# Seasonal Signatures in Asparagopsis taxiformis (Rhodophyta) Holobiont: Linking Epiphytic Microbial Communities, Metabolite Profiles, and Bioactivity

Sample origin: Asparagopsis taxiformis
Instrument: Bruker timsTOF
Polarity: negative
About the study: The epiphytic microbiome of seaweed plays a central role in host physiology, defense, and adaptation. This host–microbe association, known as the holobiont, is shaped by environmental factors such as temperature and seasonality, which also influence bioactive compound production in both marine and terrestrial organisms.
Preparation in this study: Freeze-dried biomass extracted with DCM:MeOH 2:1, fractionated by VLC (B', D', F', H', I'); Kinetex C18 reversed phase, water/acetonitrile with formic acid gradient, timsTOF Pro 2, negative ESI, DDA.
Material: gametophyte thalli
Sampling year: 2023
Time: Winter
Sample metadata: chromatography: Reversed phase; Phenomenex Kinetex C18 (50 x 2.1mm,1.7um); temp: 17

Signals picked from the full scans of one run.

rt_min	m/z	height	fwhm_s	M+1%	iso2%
5.16	379.0419	7.0e3	9	-	-
5.19	230.8315	9.5e3	23	-	-
5.19	432.6945	5.6e3	34	-	-
5.19	348.7373	5.5e3	11	-	-
5.22	372.6733	5.6e5	28	3	67
5.22	370.6754	3.9e5	28	3	-
5.22	376.6693	8.8e4	28	4	-
5.25	160.8433	4.2e5	34	-	-
5.25	158.8453	2.1e5	34	-	-
5.25	162.8413	2.0e5	36	-	-
5.25	368.6774	9.7e4	28	3	-
5.25	404.6949	2.0e4	9	-	-
5.25	402.6974	1.5e4	9	-	-
5.25	406.6929	1.3e4	9	-	-
5.34	448.6449	1.1e6	9	5	81
5.34	446.6471	6.7e5	11	5	-
5.34	452.6406	3.2e5	11	5	14
5.34	444.6492	1.5e5	11	5	-
5.34	364.7231	1.9e4	11	-	-
5.34	288.8102	1.3e4	11	-	-
5.37	366.7206	6.9e4	11	6	109
5.37	370.7163	2.9e4	9	8	17
5.37	239.0782	1.4e4	34	-	-
5.37	290.8078	9.4e3	9	-	-
5.37	286.8123	6.1e3	11	-	-
5.40	332.8269	9.6e3	9	-	-
5.40	490.6635	6.9e3	7	-	-
5.40	492.6617	6.5e3	9	-	-
5.40	330.8293	5.9e3	7	-	-
5.43	418.2002	3.8e4	9	26	-
5.45	460.6715	2.0e4	9	-	-
5.45	462.6695	1.4e4	10	-	-
5.48	293.1765	6.5e4	7	20	-
5.48	236.1058	2.3e4	7	17	-
5.48	458.6737	1.5e4	9	-	-
5.48	221.1548	1.2e4	7	-	-
5.48	157.1237	8.4e3	9	-	-
5.52	492.5946	3.1e6	10	5	98
5.52	490.5966	1.5e6	10	5	-
5.52	496.5906	1.4e6	10	5	18
5.52	488.5988	3.0e5	10	5	-
5.52	412.6682	1.6e5	10	5	64
5.52	410.6702	1.1e5	10	6	-
5.52	408.6724	2.8e4	10	-	-
5.52	332.7596	2.8e4	10	-	-
5.52	334.7577	2.7e4	10	-	-
5.52	416.6651	2.4e4	7	-	-
5.52	336.7561	8.9e3	10	-	-
5.52	330.7619	8.8e3	10	-	-
5.52	332.7435	5.8e3	10	-	-
5.57	454.6607	6.2e3	8	-	-
5.59	498.6513	1.9e4	8	14	76
5.59	452.6626	1.1e4	6	-	-
5.59	442.6788	8.0e3	8	-	-
5.62	496.6533	1.1e4	8	22	-
5.65	240.8336	2.0e4	9	-	-
5.65	238.8355	9.8e3	9	-	-
5.65	242.8314	9.6e3	9	-	-
5.68	400.6684	1.8e5	9	5	61
5.68	398.6704	1.2e5	9	4	-
5.68	418.6789	4.6e4	12	-	-
5.68	500.6035	4.4e4	9	-	-
5.68	416.6807	3.2e4	12	-	-
5.68	396.6724	3.0e4	9	-	-
5.68	420.6771	2.9e4	12	-	-
5.68	404.6644	2.5e4	9	-	-
5.68	502.6014	2.2e4	9	-	-
5.68	838.3647	1.2e4	9	-	-
5.68	836.3667	1.1e4	9	-	-
5.68	840.3627	1.0e4	9	-	-
5.68	422.6752	8.0e3	21	-	-
5.68	884.3531	7.1e3	11	-	-
5.68	496.6292	7.0e3	7	-	-
5.68	834.3681	6.1e3	7	-	-
5.68	886.3505	6.1e3	15	-	-
5.71	644.5244	6.6e3	11	-	-
5.71	526.5788	6.2e3	9	-	-
5.71	522.6691	6.0e3	18	-	-
5.74	540.5810	4.7e5	8	5	62
5.74	538.5831	3.1e5	8	5	-
5.74	536.5848	7.6e4	8	5	-
5.74	544.5778	7.3e4	7	6	-
5.74	530.5740	5.9e4	9	8	98
5.74	528.5762	3.1e4	9	-	-
5.74	534.5704	2.9e4	9	-	-
5.74	458.6566	1.7e4	8	-	-
5.74	460.6547	1.6e4	8	-	-
5.74	664.4951	8.9e3	14	-	-
5.74	456.6583	6.3e3	10	-	-
5.74	662.4957	6.2e3	9	-	-
5.74	666.4937	6.0e3	15	-	-
5.77	524.6342	1.5e4	7	-	-
5.77	522.6364	8.9e3	7	-	-
5.77	526.6315	8.7e3	7	-	-
5.80	388.7496	9.1e3	6	-	-
5.80	390.7476	8.1e3	6	-	-
5.80	545.7249	6.2e3	6	-	-
5.82	546.5916	3.9e4	10	6	63
5.82	464.6661	2.2e4	18	-	-
5.82	550.5879	6.7e3	10	-	-
5.82	930.3416	6.3e3	8	-	-
5.82	624.4985	5.7e3	8	-	-
5.85	126.9052	1.0e6	10	-	-
5.85	446.6561	1.4e5	9	4	104
5.85	468.6587	4.8e4	10	-	-
5.85	444.6585	4.6e4	9	4	-
5.85	466.6619	4.0e4	10	8	-
5.85	470.6563	2.7e4	9	-	-
5.85	594.5782	1.6e4	9	-	-
5.85	592.5800	1.6e4	9	-	-
5.85	932.3391	8.1e3	8	-	-
5.85	472.6547	6.4e3	9	-	-
5.85	596.5760	5.9e3	9	-	-
5.88	471.6527	9.6e3	6	-	-
5.88	469.6564	7.8e3	8	-	-
5.88	473.6495	6.6e3	6	-	-
5.93	600.4991	5.8e3	8	-	-
5.95	276.9376	6.2e3	6	-	-
5.98	362.7516	8.1e3	7	-	-
5.98	584.5032	6.0e3	6	-	-
6.00	164.9196	4.2e4	9	-	-
6.00	216.8334	3.8e4	12	-	-
6.00	166.9176	3.6e4	9	-	-
6.00	578.7530	2.7e4	9	13	70
6.00	214.8353	2.2e4	10	-	-
6.00	364.7496	2.0e4	9	-	-
6.00	218.8314	2.0e4	12	-	-
6.00	366.7478	1.9e4	9	-	-
6.00	576.7552	1.8e4	9	11	-
6.00	382.7603	1.6e4	9	-	-
6.00	384.7581	1.3e4	9	-	-
6.00	182.9302	7.6e3	9	-	-
6.00	284.8235	7.4e3	9	-	-
6.00	184.9282	7.2e3	9	-	-
6.00	368.7456	6.4e3	9	-	-
6.00	380.7628	5.7e3	9	-	-
6.00	582.7492	5.7e3	7	-	-
6.03	404.7437	5.6e3	11	-	-
6.05	195.1395	3.4e4	8	-	-
6.05	770.4219	1.6e4	9	-	-
6.05	768.4237	1.4e4	9	-	-
6.05	772.4195	1.2e4	11	-	-
6.05	239.1294	1.0e4	8	-	-
6.05	402.7474	8.9e3	11	-	-
6.05	400.7493	8.4e3	8	-	-
6.05	482.6739	8.2e3	11	-	-
6.05	286.7403	8.1e3	9	-	-
6.05	202.9178	7.7e3	11	-	-
6.05	722.4348	7.1e3	8	-	-
6.05	724.4336	6.4e3	8	-	-
6.05	642.5093	6.3e3	9	-	-
6.05	766.4265	6.3e3	11	-	-
6.05	480.6760	5.7e3	11	-	-
6.05	510.6690	5.7e3	8	-	-
6.08	200.9197	8.0e3	11	-	-
6.08	640.5120	7.2e3	11	-	-
6.08	638.5142	7.0e3	11	-	-
6.08	576.7096	6.0e3	8	-	-
6.11	684.5042	6.1e3	8	-	-
6.11	416.7220	6.0e3	8	-	-
6.13	412.6682	4.6e4	7	-	-
6.13	410.6705	3.2e4	7	-	-
6.13	414.6666	2.9e4	7	-	-
6.13	408.6726	8.2e3	7	-	-
6.13	416.6650	7.0e3	7	-	-
6.13	686.5016	5.7e3	13	-	-
6.16	277.1815	1.6e4	7	-	-
6.19	528.5537	3.2e4	7	-	-
6.19	526.5559	2.6e4	9	-	-
6.19	530.5515	1.8e4	9	-	-
6.19	524.5579	1.3e4	7	-	-
6.19	274.7946	8.3e3	7	-	-
6.19	532.5492	5.7e3	9	-	-
6.22	460.6717	6.5e5	7	7	66
6.22	572.5036	5.3e5	9	5	71
6.22	458.6739	4.4e5	7	7	-
6.22	570.5056	4.1e5	9	5	-
6.22	568.5076	1.6e5	9	5	-
6.22	576.4995	1.5e5	9	6	17
6.22	464.6674	1.1e5	7	8	-
6.22	456.6758	1.1e5	7	6	-
6.22	318.7441	9.6e4	7	-	-
6.22	316.8319	9.2e4	9	8	53
6.22	320.7422	8.8e4	7	5	33
6.22	534.7086	5.1e4	7	10	64
6.22	314.8340	4.7e4	7	-	-
6.22	316.7462	3.6e4	7	-	-
6.22	532.7109	3.2e4	7	-	-
6.22	566.5097	2.6e4	9	-	-
6.22	520.6930	2.5e4	7	-	-
6.22	298.8215	2.4e4	9	-	-
6.22	474.6872	2.3e4	9	-	-
6.22	518.6949	1.9e4	7	-	-
6.22	522.6911	1.9e4	7	-	-
6.22	250.7541	1.6e4	9	-	-
6.22	472.6895	1.6e4	9	-	-
6.22	476.6853	1.6e4	9	-	-
6.22	252.7521	1.5e4	9	-	-
6.22	252.8334	1.4e4	9	-	-
6.22	300.8191	1.2e4	9	-	-
6.22	296.8234	1.2e4	9	-	-
6.22	538.7022	9.0e3	7	-	-
6.22	530.7131	8.6e3	7	-	-
6.22	254.8312	8.1e3	9	-	-
6.22	412.7714	8.0e3	9	-	-
6.22	554.6141	7.8e3	9	-	-
6.22	410.7736	7.7e3	7	-	-
6.22	556.6120	7.2e3	9	-	-
6.22	250.8356	6.9e3	9	-	-
6.22	440.7664	6.0e3	7	-	-
6.28	326.9068	8.3e5	7	9	48
6.28	324.9089	4.1e5	7	9	-
6.28	235.1220	1.6e4	7	-	-
6.28	221.1552	1.1e4	7	-	-
6.28	244.8284	6.6e3	14	-	-
6.30	374.2204	7.3e3	8	28	-
6.36	334.8970	5.8e3	131	-	-
6.38	776.4099	2.0e4	6	-	-
6.38	778.4075	2.0e4	6	-	-
6.38	780.4059	1.2e4	6	-	-
6.38	774.4118	1.2e4	6	-	-
6.38	232.0443	1.2e4	6	-	-
6.38	664.5111	6.4e3	10	-	-
6.41	666.5093	8.2e3	11	-	-
6.41	668.5073	6.1e3	11	-	-
6.47	579.6552	1.6e5	6	14	69
6.47	577.6569	1.1e5	6	14	-
6.47	583.6507	3.6e4	6	14	-
6.47	575.6592	2.3e4	6	-	-
6.47	499.7283	1.9e4	6	-	-
6.47	497.7308	1.7e4	6	-	-
6.47	638.5140	1.2e4	6	-	-
6.47	636.5166	9.5e3	6	-	-
6.47	640.5121	9.1e3	6	-	-
6.47	501.7262	7.3e3	6	-	-
6.47	495.7326	6.6e3	6	-	-
6.47	419.8200	6.6e3	6	-	-
6.47	706.6485	5.7e3	10	-	-
6.50	844.3541	2.6e4	8	-	-
6.50	674.5174	2.3e4	8	-	-
6.50	764.4286	2.2e4	8	-	-
6.50	842.3560	2.2e4	8	-	-
6.50	292.8147	2.2e4	9	-	-
6.50	762.4303	2.2e4	8	-	-
6.50	290.8167	2.0e4	9	-	-
6.50	846.3523	1.9e4	8	-	-
6.50	672.5192	1.8e4	8	-	-
6.50	676.5155	1.7e4	8	-	-
6.50	760.4328	1.4e4	8	-	-
6.50	766.4269	1.2e4	8	-	-
6.50	840.3583	1.0e4	8	-	-
6.50	848.3500	1.0e4	8	-	-
6.50	678.5131	8.4e3	8	-	-
6.50	704.6493	8.3e3	9	-	-
6.50	670.5207	7.3e3	8	-	-
6.53	533.8887	1.1e4	7	-	-
6.53	588.5802	7.4e3	8	-	-
6.53	590.5783	7.3e3	6	-	-
6.53	535.8865	6.6e3	7	-	-
6.55	457.9474	6.9e3	17	-	-
6.55	294.9045	5.9e3	144	-	-
6.64	328.9225	2.7e5	13	10	49
6.64	326.9245	1.4e5	13	10	-
6.64	405.1497	1.1e5	7	22	6
6.64	445.1874	5.5e4	7	26	-
6.64	212.0756	1.7e4	7	-	-
6.64	265.1087	9.4e3	7	-	-
6.67	265.1485	1.1e4	7	-	-
6.69	400.6684	3.1e4	15	-	-
6.69	398.6704	2.1e4	15	-	-
6.69	402.6663	1.8e4	16	-	-
6.69	228.8333	1.4e4	14	-	-
6.69	482.5928	1.1e4	13	-	-
6.69	480.5947	1.1e4	16	-	-
6.69	230.8312	7.7e3	14	-	-
6.69	226.8354	7.2e3	14	-	-
6.69	342.1943	7.0e3	6	-	-
6.69	396.6725	6.3e3	13	-	-
6.69	478.5965	6.1e3	12	-	-
6.73	188.9397	1.6e4	157	-	-
6.73	122.9678	6.5e3	152	-	-
6.73	206.9504	6.0e3	147	-	-
6.74	228.9324	8.4e3	154	-	-
6.79	170.8454	6.9e3	15	-	-
6.81	211.1343	8.5e4	7	13	-
6.81	164.9196	8.4e4	10	3	92
6.81	216.8333	7.3e4	12	3	52
6.81	214.8353	4.0e4	12	-	-
6.81	167.1444	2.4e4	7	-	-
6.81	154.0638	1.5e4	7	-	-
6.81	172.8433	1.4e4	18	-	-
6.81	384.7580	1.3e4	12	-	-
6.81	382.7603	1.2e4	12	-	-
6.81	182.9302	7.3e3	10	-	-
6.81	184.9283	6.8e3	12	-	-
6.81	174.8413	6.5e3	40	-	-
6.81	376.7319	6.5e3	7	-	-
6.81	364.8858	6.1e3	8	-	-
6.81	378.7295	5.6e3	7	-	-
6.85	526.7367	7.4e4	9	12	66
6.85	524.7388	5.0e4	9	12	-
6.85	657.5658	4.8e4	6	17	100
6.85	661.5614	3.0e4	6	13	22
6.85	655.5677	2.7e4	6	-	-
6.85	606.6632	2.6e4	9	11	92
6.85	522.7408	1.3e4	9	-	-
6.85	499.7286	1.3e4	6	-	-
6.85	530.7329	1.3e4	9	-	-
6.85	497.7305	1.2e4	6	-	-
6.85	610.6590	1.2e4	9	-	-
6.85	604.6651	1.2e4	9	-	-
6.85	562.7131	6.9e3	9	-	-
6.89	311.1690	1.2e4	12	-	-
6.92	496.8073	1.0e4	8	17	95
6.92	286.8389	6.3e3	5	-	-
6.94	601.7873	4.7e4	7	19	65
6.94	599.7892	2.8e4	7	16	-
6.94	605.7835	9.0e3	7	-	-
6.94	597.7915	7.8e3	7	-	-
6.98	538.5824	1.1e5	6	7	99
6.98	542.5783	5.6e4	6	7	24
6.98	536.5843	5.4e4	6	8	-
6.98	300.8369	5.1e4	6	7	52
6.98	298.8389	2.5e4	6	-	-
6.98	612.6193	1.4e4	6	-	-
6.98	614.6169	1.2e4	6	-	-
6.98	534.5863	9.9e3	7	-	-
6.98	318.8476	7.4e3	6	-	-
6.98	610.6211	7.3e3	6	-	-
6.98	616.6148	7.2e3	6	-	-
6.98	600.6022	6.6e3	6	-	-
6.98	598.6034	5.9e3	7	-	-
7.01	404.2309	7.9e3	5	-	-
7.03	342.9381	6.8e3	10	-	-
7.06	199.1707	1.0e4	7	-	-
7.10	626.7528	1.1e4	7	-	-
7.10	624.7548	7.7e3	5	-	-
7.10	628.7520	6.8e3	7	-	-
7.13	350.7530	5.9e3	6	-	-
7.13	348.7549	5.6e3	6	-	-
7.15	574.5415	1.5e4	7	-	-
7.15	325.1851	1.4e4	11	21	-
7.15	572.5436	1.3e4	7	-	-
7.15	712.4330	1.3e4	8	-	-
7.15	714.4302	1.2e4	8	-	-
7.15	844.3538	1.2e4	8	-	-
7.15	244.8283	1.1e4	8	-	-
7.15	842.3552	1.1e4	8	-	-
7.15	846.3517	1.0e4	8	-	-
7.15	576.5390	8.1e3	7	-	-
7.15	570.5459	6.5e3	7	-	-
7.15	716.4283	6.3e3	8	-	-
7.15	388.7495	6.2e3	7	-	-
7.15	390.7476	5.8e3	7	-	-
7.15	840.3577	5.5e3	8	-	-
7.19	618.4912	4.8e5	7	7	73
7.19	616.4933	3.7e5	7	7	-
7.19	378.7474	1.9e5	7	8	103
7.19	614.4953	1.5e5	7	6	-
7.19	622.4869	1.4e5	7	7	18
7.19	382.7433	7.0e4	7	6	-
7.19	376.7494	6.7e4	7	7	-
7.19	692.5268	5.8e4	7	10	79
7.19	690.5291	4.4e4	7	11	-
7.19	678.5125	3.9e4	7	10	71
7.19	676.5141	2.8e4	7	-	-
7.19	612.4976	2.6e4	7	-	-
7.19	300.8369	2.2e4	7	-	-
7.19	286.8212	2.0e4	7	-	-
7.19	696.5197	1.9e4	9	-	-
7.19	688.5313	1.8e4	7	-	-
7.19	190.8812	1.7e4	7	-	-
7.19	192.8792	1.7e4	7	-	-
7.19	284.8233	1.3e4	8	-	-
7.19	674.5161	1.3e4	7	-	-
7.19	682.5078	1.2e4	7	-	-
7.19	302.8348	1.1e4	8	-	-
7.19	293.1784	1.1e4	8	-	-
7.19	298.8388	1.1e4	7	-	-
7.19	288.8191	9.1e3	7	-	-
7.19	710.4349	7.4e3	8	-	-
7.19	524.5498	6.3e3	7	-	-
7.19	522.5505	5.7e3	7	-	-
7.19	698.5072	5.6e3	7	-	-
7.22	252.7521	6.8e3	14	-	-
7.22	250.7541	6.8e3	14	-	-
7.24	292.8146	3.0e4	9	-	-
7.26	290.8168	2.8e4	10	-	-
7.26	197.0977	2.6e4	5	15	-
7.28	357.1351	7.7e3	12	23	-
7.35	606.6459	6.6e3	6	-	-
7.35	604.6481	5.8e3	6	-	-
7.35	780.5775	5.8e3	6	-	-
7.39	339.2007	1.0e4	9	23	-
7.42	225.1861	5.7e3	6	-	-
7.51	382.8787	1.1e4	5	-	-
7.51	558.7453	1.0e4	6	-	-
7.51	560.7428	7.0e3	6	-	-
7.53	460.6716	8.1e3	9	-	-
7.53	556.7470	7.4e3	6	-	-
